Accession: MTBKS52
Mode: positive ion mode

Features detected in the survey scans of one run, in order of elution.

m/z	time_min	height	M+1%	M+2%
550.542	17.05	3.5e1	-	-
569.590	17.05	2.8e1	-	-
573.518	17.05	2.3e1	-	-
509.484	17.05	1.8e1	-	-
627.564	17.05	1.8e1	-	-
642.612	17.06	3.2e1	-	-
597.628	17.06	2.9e1	-	-
629.577	17.06	2.6e1	-	-
663.681	17.06	2.5e1	-	-
529.465	17.06	1.7e1	-	-
664.672	17.06	5.0e1	-	-
552.561	17.06	4.9e1	-	-
590.580	17.06	4.1e1	-	-
633.625	17.06	4.0e1	-	-
182.195	17.06	3.8e1	-	-
510.518	17.06	3.1e1	-	-
670.645	17.06	3.1e1	-	-
611.632	17.06	3.1e1	-	-
617.576	17.06	2.9e1	-	-
671.636	17.06	1.8e1	-	-
660.650	17.07	4.6e1	-	-
548.527	17.07	3.8e1	-	-
674.669	17.07	3.2e1	-	-
601.555	17.07	2.6e1	-	-
406.343	17.07	2.0e1	-	-
638.659	17.08	3.6e1	-	-
710.548	17.08	2.4e1	-	-
149.032	17.08	1.7e1	-	-
526.441	17.08	1.7e1	-	-
359.246	17.08	1.4e1	-	-
480.458	17.08	1.2e1	-	-
1000.797	17.08	1.1e1	-	-
568.589	17.09	4.9e1	-	-
607.607	17.09	4.8e1	-	-
650.671	17.09	4.7e1	-	-
644.619	17.09	4.1e1	-	-
696.680	17.09	2.9e1	-	-
265.968	17.09	2.3e1	-	-
586.555	17.09	1.9e1	-	-
226.964	17.09	1.9e1	-	-
541.559	17.09	1.7e1	-	-
604.585	17.10	5.7e1	-	-
595.601	17.10	4.5e1	-	-
443.341	17.10	3.3e1	-	-
526.544	17.10	2.9e1	-	-
589.548	17.10	2.4e1	-	-
610.619	17.11	4.7e1	-	-
680.476	17.11	3.3e1	55	-
487.375	17.11	2.8e1	-	-
747.542	17.12	4.0e1	-	-
577.556	17.12	3.4e1	-	-
553.565	17.12	3.2e1	-	-
587.532	17.12	2.4e1	-	-
521.489	17.12	2.0e1	-	-
737.549	17.12	1.8e1	-	-
497.492	17.12	1.6e1	-	-
466.438	17.12	1.4e1	-	-
517.466	17.12	1.4e1	-	-
304.982	17.12	9.1e0	-	-
550.534	17.12	5.4e1	-	-
609.623	17.12	4.5e1	-	-
688.673	17.12	3.8e1	-	-
551.543	17.12	3.6e1	-	-
560.516	17.12	3.1e1	-	-
546.509	17.12	2.7e1	-	-
511.509	17.12	2.4e1	-	-
646.640	17.13	5.1e1	-	-
535.507	17.13	3.3e1	-	-
656.613	17.13	2.7e1	-	-
665.683	17.13	2.7e1	-	-
229.147	17.13	1.9e1	-	-
129.991	17.13	1.8e1	-	-
484.496	17.13	1.6e1	-	-
736.802	17.13	1.0e1	-	-
768.765	17.13	1.0e1	-	-
602.571	17.14	4.8e1	-	-
666.680	17.14	4.7e1	-	-
635.627	17.14	4.2e1	-	-
467.449	17.14	9.1e0	-	-
672.652	17.15	4.2e1	-	-
567.575	17.15	3.4e1	-	-
718.732	17.15	2.4e1	-	-
523.508	17.15	2.4e1	-	-
685.220	17.15	2.3e1	-	-
499.521	17.15	1.3e1	-	-
483.455	17.15	1.2e1	-	-
595.609	17.16	5.4e1	-	-
658.627	17.16	5.0e1	-	-
419.328	17.16	4.4e1	-	-
524.527	17.16	4.3e1	-	-
647.646	17.16	4.1e1	-	-
146.989	17.16	3.8e1	-	-
631.611	17.16	3.3e1	-	-
700.671	17.16	2.7e1	-	-
533.483	17.16	2.7e1	-	-
698.229	17.16	2.1e1	-	-
686.226	17.16	1.9e1	-	-
149.024	17.16	1.5e1	-	-
509.492	17.16	1.3e1	-	-
171.159	17.16	9.1e0	-	-
112.115	17.16	9.1e0	-	-
581.577	17.17	4.6e1	-	-
593.591	17.17	4.5e1	-	-
273.171	17.17	4.2e1	22	-
643.597	17.17	3.6e1	-	-
661.645	17.17	3.3e1	-	-
102.094	17.17	2.4e1	-	-
556.585	17.17	2.4e1	-	-
391.290	17.17	2.4e1	-	-
575.418	17.17	1.9e1	-	-
566.576	17.17	5.7e1	-	-
638.641	17.17	5.6e1	-	-
554.576	17.17	5.6e1	-	-
662.657	17.17	5.5e1	60	-
609.604	17.17	4.3e1	-	-
633.616	17.17	4.0e1	-	-
670.628	17.17	3.7e1	-	-
716.693	17.17	2.5e1	-	-
568.586	17.18	5.6e1	-	-
419.321	17.18	4.1e1	-	-
628.581	17.18	3.2e1	-	-
725.648	17.18	1.5e1	-	-
465.419	17.18	1.0e1	-	-
650.655	17.19	5.8e1	-	-
574.545	17.19	4.4e1	-	-
510.518	17.19	3.7e1	-	-
569.585	17.19	3.5e1	-	-
684.642	17.19	2.7e1	-	-
573.517	17.19	2.6e1	-	-
665.588	17.19	2.6e1	-	-
533.500	17.19	2.3e1	-	-
674.657	17.20	4.8e1	-	-
702.700	17.20	3.9e1	-	-
601.550	17.20	3.0e1	-	-
698.656	17.20	2.3e1	-	-
217.113	17.20	2.3e1	-	-
558.516	17.20	2.2e1	-	-
742.711	17.20	1.7e1	-	-
538.539	17.21	5.3e1	-	-
656.634	17.21	3.9e1	-	-
577.561	17.21	3.8e1	-	-
563.533	17.21	3.5e1	-	-
600.554	17.21	2.9e1	-	-
571.487	17.21	2.4e1	-	-
754.732	17.21	1.0e1	-	-
616.584	17.22	5.2e1	-	-
581.582	17.22	4.9e1	-	-
512.528	17.22	3.7e1	-	-
226.960	17.22	2.6e1	-	-
558.498	17.22	2.1e1	-	-
420.328	17.22	1.8e1	-	-
755.720	17.22	8.1e0	-	-
648.653	17.23	5.7e1	-	-
552.557	17.23	5.7e1	-	-
644.611	17.23	5.2e1	-	-
630.602	17.23	4.9e1	-	-
526.534	17.23	3.4e1	-	-
655.585	17.23	2.2e1	-	-
727.687	17.23	1.2e1	-	-
593.591	17.23	5.6e1	-	-
102.131	17.23	4.7e1	-	-
419.330	17.23	3.8e1	-	-
690.694	17.23	3.6e1	-	-
587.543	17.23	3.3e1	-	-
598.634	17.23	2.9e1	-	-
393.305	17.23	1.5e1	-	-
315.190	17.23	1.0e1	-	-
564.560	17.24	5.4e1	-	-
602.569	17.24	4.7e1	-	-
548.521	17.24	4.6e1	-	-
658.617	17.24	4.3e1	-	-
443.347	17.24	3.8e1	-	-
642.601	17.24	3.4e1	-	-
526.447	17.24	3.3e1	-	-
599.521	17.24	2.9e1	-	-
710.683	17.24	2.3e1	-	-
124.091	17.24	1.3e1	-	-
686.650	17.25	3.9e1	-	-
399.316	17.25	3.5e1	-	-
533.490	17.25	3.4e1	-	-
657.612	17.25	2.9e1	-	-
498.521	17.25	2.2e1	-	-
752.707	17.25	1.8e1	-	-
553.547	17.26	3.5e1	-	-
522.509	17.26	3.1e1	-	-
575.421	17.26	1.8e1	-	-
105.956	17.26	1.1e1	-	-
619.606	17.27	4.2e1	-	-
560.520	17.27	3.2e1	-	-
682.656	17.27	2.8e1	-	-
452.422	17.27	1.5e1	-	-
588.552	17.28	4.7e1	-	-
182.196	17.28	4.3e1	-	-
571.497	17.28	2.4e1	-	-
774.745	17.28	1.2e1	-	-
644.624	17.28	4.7e1	-	-
522.517	17.28	3.5e1	-	-
575.538	17.28	3.5e1	-	-
487.372	17.28	3.1e1	-	-
613.563	17.28	3.0e1	-	-
421.349	17.28	2.5e1	-	-
586.558	17.28	2.1e1	-	-
653.597	17.28	1.9e1	-	-
536.530	17.29	4.9e1	54	-
273.174	17.29	4.4e1	-	-
660.643	17.30	5.2e1	-	-
658.629	17.30	4.7e1	-	-
633.617	17.30	4.3e1	-	-
512.518	17.30	3.1e1	-	-
217.109	17.30	1.8e1	-	-
507.466	17.30	1.8e1	-	-
236.975	17.30	1.2e1	-	-
591.572	17.31	4.2e1	-	-
698.664	17.31	3.4e1	-	-
265.970	17.31	2.3e1	-	-
583.623	17.31	2.2e1	-	-
653.688	17.31	2.2e1	-	-
646.628	17.32	5.4e1	-	-
638.649	17.32	5.3e1	-	-
645.616	17.32	4.2e1	-	-
553.557	17.32	3.0e1	-	-
504.465	17.32	1.5e1	-	-
619.432	17.32	1.4e1	-	-
550.546	17.33	4.6e1	-	-
563.539	17.33	3.2e1	-	-
650.665	17.34	5.6e1	-	-
562.539	17.34	5.1e1	-	-
579.570	17.34	4.6e1	-	-
603.571	17.34	3.4e1	-	-
265.975	17.34	3.0e1	-	-
217.113	17.34	2.5e1	-	-
158.970	17.34	2.3e1	-	-
685.649	17.34	2.1e1	-	-
559.505	17.34	2.0e1	-	-
518.475	17.34	1.6e1	-	-
620.606	17.34	5.8e1	-	-
607.599	17.34	5.2e1	-	-
522.497	17.34	3.2e1	-	-
570.485	17.34	3.2e1	-	-
492.461	17.34	1.8e1	-	-
727.683	17.34	1.4e1	-	-
593.583	17.35	4.9e1	-	-
674.663	17.35	4.8e1	-	-
628.579	17.35	4.1e1	-	-
672.647	17.35	4.0e1	-	-
589.559	17.35	3.9e1	-	-
643.600	17.35	3.4e1	-	-
509.501	17.35	1.9e1	-	-
718.715	17.36	3.1e1	-	-
496.491	17.36	2.1e1	-	-
531.390	17.36	1.9e1	-	-
406.336	17.36	1.6e1	-	-
339.349	17.37	3.6e1	-	-
657.604	17.37	3.1e1	-	-
508.494	17.37	2.8e1	-	-
103.961	17.37	2.3e1	-	-
438.407	17.37	1.7e1	-	-
660.646	17.38	5.7e1	-	-
595.596	17.38	4.4e1	-	-
621.617	17.39	5.3e1	-	-
712.664	17.39	2.3e1	-	-
573.524	17.39	2.2e1	-	-
506.471	17.39	2.0e1	-	-
605.591	17.39	5.4e1	-	-
664.665	17.39	5.2e1	-	-
644.609	17.39	4.7e1	-	-
575.531	17.39	3.5e1	-	-
549.511	17.39	3.3e1	-	-
547.508	17.39	3.1e1	-	-
537.523	17.39	2.9e1	-	-
527.531	17.39	2.6e1	-	-
215.131	17.39	2.1e1	-	-
635.626	17.40	4.8e1	-	-
616.588	17.40	4.3e1	-	-
688.677	17.40	3.6e1	-	-
581.589	17.40	3.5e1	-	-
533.488	17.40	3.0e1	-	-
102.097	17.40	2.0e1	-	-
756.712	17.40	1.6e1	-	-
478.452	17.40	1.4e1	-	-
776.747	17.40	1.3e1	-	-
652.674	17.41	5.0e1	-	-
678.687	17.41	4.8e1	-	-
577.551	17.41	3.8e1	-	-
629.585	17.41	3.3e1	-	-
560.518	17.41	2.9e1	-	-
355.295	17.41	1.8e1	-	-
713.663	17.41	1.3e1	-	-
554.568	17.42	5.0e1	-	-
574.543	17.42	3.3e1	-	-
639.662	17.42	2.5e1	-	-
733.736	17.42	1.8e1	-	-
699.690	17.42	1.4e1	-	-
326.886	17.42	1.3e1	-	-
664.653	17.43	4.6e1	-	-
536.524	17.43	4.4e1	-	-
273.176	17.43	4.3e1	-	-
326.352	17.43	3.8e1	-	-
661.648	17.43	3.7e1	-	-
675.657	17.43	3.0e1	-	-
523.505	17.43	2.6e1	-	-
572.535	17.43	2.5e1	-	-
781.749	17.43	8.1e0	-	-
549.520	17.44	3.7e1	-	-
521.478	17.44	2.4e1	-	-
499.514	17.44	1.2e1	-	-
536.531	17.45	4.8e1	-	-
623.622	17.45	4.8e1	-	-
548.529	17.45	4.2e1	-	-
500.532	17.45	1.9e1	-	-
603.561	17.45	4.3e1	-	-
539.536	17.45	3.3e1	-	-
551.545	17.45	2.6e1	-	-
527.540	17.45	1.7e1	-	-
493.462	17.45	1.5e1	-	-
612.667	17.45	1.5e1	-	-
557.587	17.45	1.4e1	-	-
749.782	17.45	9.1e0	-	-
578.581	17.46	5.9e1	-	-
610.619	17.46	5.8e1	-	-
677.674	17.46	3.7e1	-	-
704.695	17.46	3.4e1	-	-
615.566	17.46	3.1e1	-	-
507.467	17.46	2.2e1	-	-
509.493	17.46	1.9e1	-	-
729.704	17.46	1.7e1	-	-
591.568	17.47	4.4e1	-	-
674.665	17.47	4.4e1	-	-
526.543	17.47	3.7e1	-	-
706.695	17.47	3.6e1	-	-
226.961	17.47	3.2e1	-	-
565.551	17.47	3.1e1	-	-
265.971	17.47	3.0e1	-	-
716.709	17.47	2.6e1	-	-
129.994	17.47	2.3e1	-	-
781.749	17.47	8.1e0	-	-
662.656	17.48	5.3e1	-	-
631.597	17.48	4.0e1	-	-
647.632	17.48	3.8e1	-	-
574.526	17.48	3.6e1	-	-
710.678	17.48	2.6e1	-	-
644.610	17.49	4.5e1	-	-
579.574	17.49	4.4e1	-	-
562.532	17.49	4.2e1	-	-
614.574	17.49	3.8e1	-	-
496.474	17.49	2.5e1	-	-
649.533	17.49	1.7e1	-	-
519.474	17.49	1.6e1	-	-
613.624	17.49	1.5e1	-	-
173.085	17.49	1.4e1	-	-
752.724	17.49	1.3e1	-	-
147.933	17.49	8.1e0	-	-
552.561	17.50	5.6e1	-	-
596.620	17.50	5.0e1	60	-
538.542	17.50	4.8e1	-	-
718.720	17.50	3.2e1	-	-
617.583	17.50	3.1e1	-	-
619.452	17.50	2.0e1	-	-
497.494	17.50	1.5e1	-	-
696.652	17.50	3.6e1	-	-
645.602	17.50	3.1e1	-	-
102.092	17.50	2.4e1	-	-
494.474	17.50	2.3e1	-	-
491.444	17.50	1.4e1	-	-
250.183	17.50	1.1e1	-	-
537.526	17.51	3.9e1	-	-
498.515	17.51	2.4e1	-	-
568.585	17.52	5.5e1	-	-
676.678	17.52	4.7e1	-	-
629.575	17.52	3.7e1	-	-
671.617	17.52	2.4e1	-	-
124.087	17.52	1.3e1	-	-
470.481	17.52	1.1e1	-	-
636.654	17.53	5.9e1	-	-
576.555	17.53	5.9e1	-	-
525.526	17.53	3.0e1	-	-
697.638	17.53	2.2e1	-	-
724.707	17.53	2.0e1	-	-
772.751	17.53	1.5e1	-	-
430.922	17.53	1.2e1	-	-
582.599	17.54	5.6e1	-	-
664.672	17.54	5.6e1	-	-
630.602	17.54	4.7e1	-	-
698.665	17.54	3.0e1	-	-
517.454	17.54	2.1e1	-	-
738.684	17.54	1.9e1	-	-
619.601	17.55	4.5e1	-	-
672.648	17.55	4.3e1	-	-
670.629	17.55	4.0e1	-	-
605.590	17.55	3.9e1	-	-
649.644	17.55	3.6e1	-	-
640.597	17.55	3.5e1	-	-
567.561	17.55	3.5e1	-	-
572.522	17.55	3.0e1	-	-
551.545	17.55	2.7e1	-	-
514.545	17.55	1.6e1	-	-
136.028	17.55	1.1e1	-	-
182.198	17.55	4.6e1	-	-
574.544	17.55	3.4e1	-	-
584.605	17.55	3.2e1	-	-
